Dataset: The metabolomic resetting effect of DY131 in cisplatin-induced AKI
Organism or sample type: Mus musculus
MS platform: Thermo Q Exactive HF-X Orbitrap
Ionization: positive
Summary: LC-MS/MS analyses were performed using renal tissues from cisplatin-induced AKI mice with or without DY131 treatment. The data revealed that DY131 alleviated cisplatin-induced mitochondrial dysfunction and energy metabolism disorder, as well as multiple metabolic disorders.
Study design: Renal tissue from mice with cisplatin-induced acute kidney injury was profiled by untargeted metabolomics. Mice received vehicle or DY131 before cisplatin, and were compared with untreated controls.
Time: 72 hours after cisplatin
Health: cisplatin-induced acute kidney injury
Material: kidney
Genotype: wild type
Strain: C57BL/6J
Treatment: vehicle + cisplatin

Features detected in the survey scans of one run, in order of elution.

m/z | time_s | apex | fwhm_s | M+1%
214.1 | 385 | 2.9e5 | 8 | -
278.1 | 385 | 2.3e5 | 7 | -
157.1 | 385 | 1.8e5 | 23 | -
156.1 | 385 | 1.5e5 | 8 | -
294.0 | 385 | 8.3e4 | 7 | -
226.2 | 385 | 7.7e4 | 10 | -
360.2 | 385 | 5.1e4 | 8 | -
195.1 | 385 | 1.6e4 | 8 | -
168.1 | 386 | 1.1e5 | 7 | -
180.1 | 386 | 8.9e4 | 4 | -
430.2 | 386 | 5.1e4 | 11 | -
223.0 | 386 | 3.5e4 | 13 | -
173.1 | 386 | 3.3e4 | 15 | -
501.2 | 386 | 2.0e4 | 5 | -
219.0 | 386 | 1.8e4 | 7 | -
211.2 | 386 | 1.5e4 | 11 | -
116.1 | 387 | 1.5e5 | 31 | -
72.1 | 387 | 3.1e4 | 7 | -
402.1 | 387 | 2.4e4 | 7 | -
276.1 | 388 | 3.9e5 | 4 | 14
279.0 | 388 | 3.4e5 | 4 | -
270.0 | 388 | 9.6e4 | 4 | -
248.1 | 388 | 4.5e4 | 3 | -
150.0 | 388 | 4.2e4 | 9 | -
297.1 | 388 | 3.4e4 | 5 | -
167.1 | 388 | 3.1e4 | 14 | -
330.2 | 389 | 2.7e5 | 4 | -
158.1 | 389 | 1.4e5 | 5 | -
182.1 | 389 | 1.3e5 | 10 | -
375.1 | 389 | 6.9e4 | 12 | -
273.2 | 389 | 5.2e4 | 8 | -
358.2 | 389 | 4.9e4 | 5 | -
142.1 | 389 | 4.4e4 | 16 | -
224.1 | 389 | 3.9e4 | 10 | -
386.1 | 389 | 3.6e4 | 12 | -
281.1 | 389 | 3.6e4 | 9 | -
181.2 | 389 | 2.3e4 | 13 | -
122.1 | 390 | 3.4e5 | 14 | -
362.2 | 390 | 3.3e5 | 4 | -
422.1 | 390 | 3.2e5 | 5 | 16
160.1 | 390 | 3.2e5 | 4 | 10
260.1 | 390 | 1.5e5 | 6 | -
252.1 | 390 | 6.2e4 | 22 | -
204.1 | 390 | 5.6e4 | 17 | -
384.1 | 390 | 4.2e4 | 5 | -
366.1 | 390 | 2.6e4 | 4 | -
166.1 | 391 | 2.5e5 | 6 | -
206.1 | 391 | 1.1e5 | 18 | -
288.2 | 391 | 6.4e4 | 21 | -
188.0 | 391 | 5.5e4 | 12 | -
268.1 | 391 | 4.2e4 | 7 | -
189.1 | 392 | 2.3e4 | 6 | -
112.1 | 393 | 1.9e5 | 25 | -
310.1 | 393 | 1.6e5 | 5 | -
80.1 | 393 | 5.8e4 | 13 | -
208.2 | 394 | 2.5e5 | 8 | 15
274.1 | 394 | 1.5e5 | 6 | -
280.1 | 394 | 1.3e5 | 5 | -
95.1 | 394 | 9.3e4 | 21 | -
292.1 | 394 | 7.2e4 | 5 | -
225.2 | 394 | 6.7e4 | 8 | -
203.1 | 395 | 3.1e5 | 5 | -
359.1 | 395 | 1.6e5 | 6 | -
242.2 | 395 | 1.5e5 | 5 | -
146.6 | 395 | 1.1e5 | 5 | -
331.1 | 395 | 9.8e4 | 6 | -
337.1 | 395 | 4.8e4 | 11 | -
220.1 | 396 | 3.1e5 | 5 | -
151.0 | 396 | 2.9e5 | 6 | -
152.0 | 396 | 1.7e5 | 6 | -
332.1 | 396 | 1.3e5 | 7 | -
207.0 | 396 | 1.3e5 | 6 | -
380.2 | 396 | 1.3e5 | 6 | -
301.1 | 396 | 8.8e4 | 5 | -
124.1 | 396 | 7.0e4 | 27 | -
267.1 | 396 | 6.5e4 | 8 | -
527.1 | 396 | 5.3e4 | 5 | -
236.1 | 397 | 2.8e5 | 5 | -
90.1 | 397 | 2.1e5 | 7 | -
379.1 | 397 | 1.7e5 | 10 | -
221.0 | 397 | 1.4e5 | 5 | -
96.0 | 397 | 1.0e5 | 18 | -
401.1 | 397 | 6.2e4 | 7 | -
113.1 | 397 | 1.1e5 | 6 | -
243.0 | 397 | 1.0e5 | 3 | -
140.1 | 397 | 5.7e4 | 13 | -
402.1 | 397 | 4.1e4 | 7 | -
262.1 | 398 | 2.8e5 | 7 | -
247.1 | 399 | 2.6e5 | 5 | -
211.1 | 399 | 1.9e5 | 4 | -
307.0 | 399 | 1.3e5 | 16 | -
225.2 | 399 | 8.4e4 | 6 | -
155.1 | 399 | 6.2e4 | 26 | -
139.1 | 399 | 5.2e4 | 13 | -
270.1 | 399 | 4.7e4 | 6 | -
430.2 | 399 | 4.1e4 | 5 | -
346.2 | 400 | 2.5e5 | 5 | -
141.1 | 400 | 1.7e5 | 8 | -
212.2 | 400 | 9.3e4 | 5 | -
194.2 | 400 | 6.5e4 | 25 | -
328.2 | 400 | 4.7e4 | 4 | -
144.1 | 400 | 4.0e4 | 6 | -
330.2 | 401 | 2.0e5 | 5 | -
158.1 | 401 | 1.6e5 | 4 | -
237.2 | 401 | 6.8e4 | 18 | -
382.1 | 402 | 3.5e5 | 4 | -
213.1 | 402 | 1.4e5 | 14 | -
115.1 | 402 | 1.4e5 | 10 | -
325.1 | 402 | 1.3e5 | 7 | -
98.1 | 402 | 6.6e4 | 28 | -
109.1 | 402 | 5.2e4 | 7 | -
165.1 | 403 | 2.5e5 | 31 | -
190.1 | 403 | 2.3e5 | 3 | -
90.1 | 403 | 1.8e5 | 51 | -
89.1 | 403 | 6.2e4 | 8 | -
140.0 | 407 | 2.8e5 | 5 | -
240.1 | 408 | 2.4e5 | 5 | -
362.1 | 408 | 4.0e5 | 5 | -
204.1 | 408 | 3.2e5 | 4 | -
186.1 | 408 | 1.9e5 | 3 | -
346.2 | 409 | 3.5e5 | 4 | -
208.2 | 409 | 3.0e5 | 26 | -
141.1 | 410 | 1.7e5 | 145 | -
254.0 | 411 | 3.5e5 | 7 | -
120.1 | 411 | 3.3e5 | 36 | -
385.1 | 411 | 1.8e5 | 7 | -
91.1 | 411 | 1.5e5 | 7 | -
371.1 | 411 | 1.4e5 | 6 | -
272.1 | 411 | 1.1e5 | 4 | -
406.1 | 411 | 1.1e5 | 6 | -
386.0 | 411 | 9.3e4 | 5 | -
140.1 | 411 | 6.9e4 | 8 | -
236.1 | 411 | 5.6e4 | 17 | -
175.1 | 412 | 3.3e5 | 4 | -
231.1 | 412 | 2.6e5 | 4 | -
157.1 | 412 | 1.1e5 | 7 | -
129.1 | 412 | 1.1e5 | 7 | -
153.1 | 412 | 9.9e4 | 6 | -
382.1 | 412 | 9.8e4 | 5 | -
139.1 | 412 | 5.2e4 | 4 | -
275.1 | 413 | 1.5e5 | 5 | -
113.1 | 413 | 1.3e5 | 6 | -
269.0 | 413 | 1.1e5 | 5 | -
96.0 | 413 | 9.6e4 | 6 | -
99.0 | 414 | 2.9e5 | 4 | -
164.1 | 414 | 1.4e5 | 4 | -
453.1 | 414 | 1.4e5 | 4 | -
118.1 | 415 | 3.1e5 | 71 | -
348.2 | 415 | 3.1e5 | 7 | 30
186.1 | 415 | 2.0e5 | 5 | -
376.2 | 415 | 1.4e5 | 5 | -
109.1 | 415 | 8.5e4 | 6 | -
232.1 | 415 | 8.2e4 | 6 | -
200.1 | 415 | 4.4e4 | 5 | -
231.1 | 416 | 2.8e5 | 4 | -
246.1 | 416 | 5.9e4 | 7 | -
139.1 | 416 | 5.5e4 | 17 | -
364.1 | 417 | 4.0e5 | 11 | -
241.1 | 417 | 1.3e5 | 5 | -
144.1 | 417 | 1.1e5 | 10 | -
243.1 | 417 | 8.6e4 | 3 | -
256.3 | 417 | 6.2e4 | 5 | -
74.1 | 417 | 4.2e4 | 36 | -
214.0 | 418 | 1.5e5 | 8 | -
404.1 | 418 | 1.4e5 | 6 | -
96.0 | 418 | 8.6e4 | 6 | -
80.0 | 418 | 7.9e4 | 13 | -
89.1 | 419 | 1.5e5 | 5 | -
617.1 | 419 | 1.2e5 | 4 | -
420.0 | 419 | 8.7e4 | 7 | -
72.4 | 419 | 3.8e4 | 8 | -
808.1 | 419 | 1.9e5 | 5 | -
239.1 | 419 | 1.1e5 | 12 | -
365.1 | 420 | 2.6e5 | 7 | -
192.0 | 420 | 1.8e5 | 7 | -
381.1 | 420 | 1.1e5 | 7 | -
296.1 | 421 | 9.6e4 | 4 | -
217.1 | 421 | 7.7e4 | 5 | -
165.0 | 422 | 2.0e5 | 91 | -
153.1 | 422 | 9.7e4 | 78 | -
129.1 | 422 | 8.9e4 | 31 | -
388.2 | 422 | 8.2e4 | 4 | -
225.2 | 423 | 1.9e5 | 36 | -
202.1 | 424 | 3.5e5 | 4 | -
233.1 | 424 | 2.6e5 | 6 | -
93.0 | 424 | 6.2e4 | 21 | -
237.2 | 425 | 8.7e4 | 52 | -
269.1 | 426 | 3.9e5 | 5 | -
302.1 | 426 | 2.3e5 | 5 | -
285.0 | 426 | 1.5e5 | 4 | -
95.1 | 426 | 1.4e5 | 12 | -
209.2 | 426 | 5.9e4 | 9 | -
199.1 | 426 | 4.2e4 | 10 | -
88.0 | 427 | 2.7e5 | 6 | -
303.1 | 427 | 2.3e5 | 4 | -
286.1 | 427 | 1.3e5 | 17 | -
441.2 | 427 | 7.0e4 | 3 | -
274.1 | 427 | 6.7e4 | 5 | -
161.1 | 427 | 6.0e4 | 7 | -
190.1 | 427 | 5.2e4 | 4 | -
